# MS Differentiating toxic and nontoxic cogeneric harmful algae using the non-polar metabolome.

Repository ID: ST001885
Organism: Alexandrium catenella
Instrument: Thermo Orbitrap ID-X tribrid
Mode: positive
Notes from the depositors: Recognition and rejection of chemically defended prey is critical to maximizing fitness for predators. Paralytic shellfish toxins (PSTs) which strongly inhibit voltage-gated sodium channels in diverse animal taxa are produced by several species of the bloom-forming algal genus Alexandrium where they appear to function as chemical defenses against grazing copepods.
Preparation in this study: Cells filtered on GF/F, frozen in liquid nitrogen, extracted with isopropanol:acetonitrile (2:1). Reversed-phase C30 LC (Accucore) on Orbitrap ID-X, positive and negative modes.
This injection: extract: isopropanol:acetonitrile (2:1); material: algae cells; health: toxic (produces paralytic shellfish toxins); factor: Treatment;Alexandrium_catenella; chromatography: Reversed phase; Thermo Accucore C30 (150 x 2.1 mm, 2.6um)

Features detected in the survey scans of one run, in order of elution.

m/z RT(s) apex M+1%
864.802 535 4.9e5 86
1068.916 535 4.7e5 -
1688.494 536 4.1e6 118
936.838 536 1.7e6 -
954.849 536 1.3e6 35
891.812 536 1.2e6 -
880.824 536 9.2e5 -
1662.478 536 8.6e5 112
1241.063 536 6.8e5 85
962.853 536 5.5e5 -
895.852 537 2.3e6 -
923.729 537 8.4e5 72
897.731 537 5.5e5 -
1718.521 537 5.4e5 -
1026.849 537 1.4e6 91
1120.948 537 1.4e6 -
909.868 537 1.2e6 42
938.845 537 3.7e5 -
1002.849 538 9.0e5 62
1146.964 538 6.1e5 112
871.715 538 6.0e5 -
953.836 538 1.3e6 -
829.726 538 9.2e5 72
1684.249 538 4.1e5 89
1170.963 539 1.8e6 89
978.864 539 6.4e5 53
1069.920 539 3.9e5 -
1175.919 539 5.4e5 79
931.773 539 4.9e5 81
1020.917 539 4.3e5 75
742.650 539 3.7e5 -
493.408 540 1.1e6 -
1161.882 542 2.1e6 93
1227.005 542 9.5e5 83
1241.021 542 6.3e5 95
1184.958 542 3.9e5 77
226.951 542 4.6e5 -
1201.934 543 5.3e5 83
414.270 543 4.3e5 18
990.936 543 4.1e5 83
1094.932 544 4.0e6 76
1099.888 544 1.3e6 69
1179.026 544 5.7e5 89
928.833 544 2.9e6 63
1196.979 544 1.9e6 -
1165.010 544 7.7e5 92
1028.864 544 6.1e5 61
998.911 544 4.0e5 52
890.817 544 3.9e5 69
1048.927 545 2.8e6 75
1062.942 545 2.0e6 83
1006.880 545 8.2e5 72
983.804 545 3.7e6 71
981.858 546 1.9e6 14
1197.982 546 1.5e6 48
864.802 546 1.5e6 67
972.896 546 1.3e6 67
973.762 546 6.1e5 68
1913.648 546 5.3e5 135
912.838 546 4.3e5 81
907.773 547 1.2e6 64
1072.948 547 1.2e6 68
1222.995 547 1.1e6 90
986.911 547 1.0e6 65
1020.917 547 6.3e5 72
1887.632 547 5.8e5 150
994.880 547 4.5e5 -
436.342 547 4.2e5 -
808.776 547 3.1e6 55
878.854 547 5.1e5 74
892.869 547 4.7e5 64
848.770 548 2.2e6 53
922.786 548 2.2e6 64
822.755 548 1.8e6 -
894.755 548 1.3e6 54
868.739 548 8.2e5 59
896.770 548 7.5e5 85
968.770 548 6.4e5 -
813.731 548 5.1e5 68
948.802 548 4.8e5 -
886.692 548 4.4e5 41
782.760 549 2.5e6 54
932.901 549 7.8e5 60
852.838 549 6.2e5 72
1173.982 549 5.6e5 106
1172.979 549 4.5e5 -
1035.835 549 3.8e5 81
1030.880 549 3.3e6 69
1096.948 549 3.2e6 74
862.823 549 2.6e6 66
926.818 549 9.2e5 74
787.715 549 6.9e5 59
836.807 549 6.7e5 59
946.917 549 6.4e5 56
1167.026 549 6.2e5 82
1181.042 549 5.2e5 71
866.854 549 4.5e5 70
1153.935 550 6.7e5 90
867.778 550 5.6e5 68
1046.932 550 5.1e5 -
